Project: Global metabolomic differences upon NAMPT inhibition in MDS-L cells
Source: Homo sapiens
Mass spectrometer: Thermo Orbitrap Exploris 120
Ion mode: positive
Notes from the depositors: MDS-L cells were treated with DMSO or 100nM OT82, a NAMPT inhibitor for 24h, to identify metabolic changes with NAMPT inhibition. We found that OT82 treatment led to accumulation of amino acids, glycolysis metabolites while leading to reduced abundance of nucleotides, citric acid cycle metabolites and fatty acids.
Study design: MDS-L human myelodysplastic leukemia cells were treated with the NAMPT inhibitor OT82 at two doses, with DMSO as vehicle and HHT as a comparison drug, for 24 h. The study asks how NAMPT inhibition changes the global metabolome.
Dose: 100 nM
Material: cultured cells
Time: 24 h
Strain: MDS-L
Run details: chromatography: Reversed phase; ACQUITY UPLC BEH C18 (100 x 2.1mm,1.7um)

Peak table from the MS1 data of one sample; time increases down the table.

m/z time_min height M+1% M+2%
205.017 2.20 2.2e5 - -
293.172 2.20 1.0e5 - -
82.048 2.20 9.7e4 - -
297.242 2.20 6.5e4 - -
174.953 2.20 5.5e4 - -
159.969 2.20 2.1e5 - -
99.014 2.20 2.0e5 - -
77.999 2.20 1.4e5 - -
209.946 2.20 9.9e4 - -
294.866 2.20 7.6e4 - -
90.008 2.20 9.1e4 - -
415.303 2.20 8.6e4 - -
305.173 2.20 6.9e4 - -
766.538 2.20 5.5e4 - -
521.273 2.20 4.3e4 - -
174.128 2.21 1.8e5 - -
426.358 2.21 1.3e5 - -
498.400 2.21 6.8e4 - -
756.553 2.21 5.8e4 - -
413.288 2.21 5.6e4 - -
473.265 2.21 5.5e4 - -
586.453 2.21 5.0e4 - -
768.590 2.21 4.8e4 - -
169.170 2.21 3.9e4 - -
329.160 2.21 1.7e5 - -
808.583 2.21 1.0e5 - -
80.948 2.21 8.8e4 - -
454.374 2.21 8.6e4 - -
440.869 2.21 8.5e4 - -
138.995 2.21 5.2e4 - -
187.126 2.21 3.3e4 - -
304.894 2.22 3.1e5 - -
111.522 2.22 1.3e5 - -
112.528 2.22 8.9e4 - -
371.277 2.22 6.1e4 - -
115.123 2.22 4.8e4 - -
212.201 2.22 3.4e4 - -
451.209 2.22 2.1e5 - -
372.882 2.22 1.1e5 - -
180.990 2.22 9.7e4 - -
256.227 2.22 9.7e4 - -
88.509 2.22 9.2e4 - -
351.215 2.22 4.8e4 - -
164.930 2.22 4.6e4 - -
327.251 2.22 3.2e4 - -
744.591 2.22 3.0e4 - -
734.570 2.22 3.0e4 - -
430.259 2.23 3.0e5 27 -
159.969 2.23 1.6e5 - -
407.183 2.23 1.2e5 - -
428.374 2.23 8.1e4 32 -
385.201 2.23 7.9e4 - -
429.227 2.23 6.4e4 - -
402.228 2.23 6.4e4 - -
191.143 2.23 6.3e4 - -
278.209 2.23 5.4e4 - -
346.347 2.23 5.0e4 - -
752.559 2.23 4.7e4 - -
811.604 2.23 3.8e4 - -
87.004 2.23 3.5e4 - -
165.991 2.23 3.0e4 - -
474.285 2.23 4.4e5 27 -
328.357 2.23 1.2e5 - -
446.254 2.23 1.2e5 - -
552.286 2.23 8.1e4 - -
535.288 2.23 7.8e4 - -
780.554 2.23 6.9e4 39 -
500.380 2.23 5.7e4 - -
451.267 2.23 4.5e4 - -
406.244 2.23 4.2e4 - -
529.209 2.23 4.0e4 - -
558.364 2.23 3.8e4 - -
766.574 2.23 2.9e4 - -
328.285 2.23 2.8e4 - -
456.353 2.24 6.5e4 - -
235.133 2.24 5.3e4 - -
504.360 2.24 4.1e4 - -
369.261 2.24 3.8e4 - -
408.257 2.24 3.5e4 - -
139.963 2.24 3.3e4 - -
496.385 2.24 3.2e4 - -
111.969 2.24 3.2e4 - -
337.105 2.24 3.0e5 17 -
183.080 2.24 1.0e5 - -
337.235 2.24 6.8e4 - -
331.188 2.24 5.1e4 - -
367.332 2.24 5.0e4 - -
155.994 2.24 4.1e4 - -
89.008 2.24 3.9e4 - -
112.520 2.24 3.8e4 - -
408.332 2.24 3.5e4 - -
500.278 2.24 3.5e4 - -
394.353 2.24 3.3e4 - -
99.512 2.25 2.0e5 - -
285.206 2.25 2.0e5 18 -
288.253 2.25 1.5e5 - -
574.301 2.25 1.5e5 34 -
502.280 2.25 1.0e5 - -
329.230 2.25 9.6e4 - -
323.162 2.25 8.1e4 - -
417.282 2.25 6.9e4 - -
444.275 2.25 6.9e4 - -
372.347 2.25 5.7e4 - -
412.327 2.25 5.5e4 - -
748.528 2.25 5.0e4 54 -
551.226 2.25 4.7e4 - -
310.235 2.25 4.5e4 - -
457.314 2.25 4.2e4 - -
364.306 2.25 3.2e4 - -
109.524 2.25 3.1e4 - -
679.461 2.25 3.1e4 - -
360.311 2.25 3.0e4 - -
746.511 2.25 3.0e4 - -
187.148 2.25 2.8e4 - -
302.233 2.25 4.7e5 19 -
113.071 2.25 4.4e5 - -
101.071 2.25 1.6e5 - -
90.507 2.25 7.7e4 - -
373.256 2.25 6.1e4 - -
806.569 2.25 5.2e4 - -
249.182 2.25 5.1e4 - -
319.188 2.25 4.8e4 - -
546.270 2.25 4.4e4 - -
368.301 2.25 4.2e4 - -
532.327 2.25 3.9e4 - -
223.169 2.25 3.7e4 - -
367.246 2.25 3.2e4 - -
180.081 2.25 3.1e4 - -
718.539 2.25 2.8e4 - -
227.201 2.25 2.7e4 - -
488.301 2.25 1.7e5 32 -
129.127 2.25 5.0e4 - -
230.212 2.25 3.7e4 - -
361.233 2.26 5.8e4 - -
465.225 2.26 4.9e4 - -
299.258 2.26 4.7e4 - -
281.247 2.26 4.0e4 - -
391.165 2.26 3.3e5 26 -
450.217 2.26 3.0e5 24 41
427.141 2.26 1.9e5 19 31
369.183 2.26 1.7e5 - -
326.378 2.26 1.6e5 20 -
386.209 2.26 1.4e5 - -
193.122 2.26 1.2e5 - -
90.009 2.26 8.2e4 - -
422.186 2.26 6.8e4 - -
405.159 2.26 6.1e4 - -
685.436 2.26 5.1e4 - -
769.557 2.26 4.2e4 - -
291.193 2.26 2.8e4 - -
149.060 2.27 6.5e4 - -
199.169 2.27 6.4e4 - -
111.117 2.27 3.7e4 - -
550.270 2.27 3.3e4 - -
680.481 2.27 2.7e4 - -
209.154 2.27 1.5e5 14 -
182.009 2.27 1.1e5 - -
323.123 2.27 4.2e4 - -
512.416 2.27 2.9e4 - -
416.374 2.28 5.2e4 - -
314.269 2.28 3.4e4 - -
473.345 2.28 3.3e4 - -
393.180 2.28 3.1e4 - -
385.293 2.28 2.7e4 - -
83.061 2.28 3.4e5 - -
99.055 2.28 3.4e5 - -
502.317 2.28 2.4e5 37 -
87.092 2.28 2.0e5 - -
111.092 2.28 1.1e5 - -
570.238 2.28 9.6e4 35 -
244.227 2.28 8.9e4 - -
153.113 2.28 8.9e4 - -
155.129 2.28 5.6e4 - -
457.259 2.28 4.4e4 - -
480.244 2.28 4.0e4 - -
227.162 2.28 3.8e4 - -
151.098 2.28 3.8e4 - -
138.103 2.28 3.6e4 - -
416.256 2.28 3.5e4 - -
547.162 2.28 3.2e4 - -
468.390 2.28 2.8e4 - -
429.319 2.28 2.8e4 - -
686.439 2.28 2.8e4 - -
444.275 2.29 1.2e5 29 -
428.243 2.29 2.7e4 - -
284.331 2.29 2.4e5 24 -
444.251 2.30 2.3e5 30 -
421.175 2.30 7.9e4 - -
344.280 2.30 6.1e4 26 -
548.290 2.30 3.9e4 - -
358.368 2.30 3.2e5 24 -
321.204 2.30 1.9e5 17 -
327.214 2.30 1.2e5 - -
333.204 2.30 3.7e4 - -
602.448 2.30 3.1e4 - -
350.290 2.31 5.5e4 - -
558.421 2.31 4.3e4 - -
316.248 2.31 4.1e4 - -
455.160 2.31 1.3e5 29 34
251.128 2.31 1.3e5 15 -
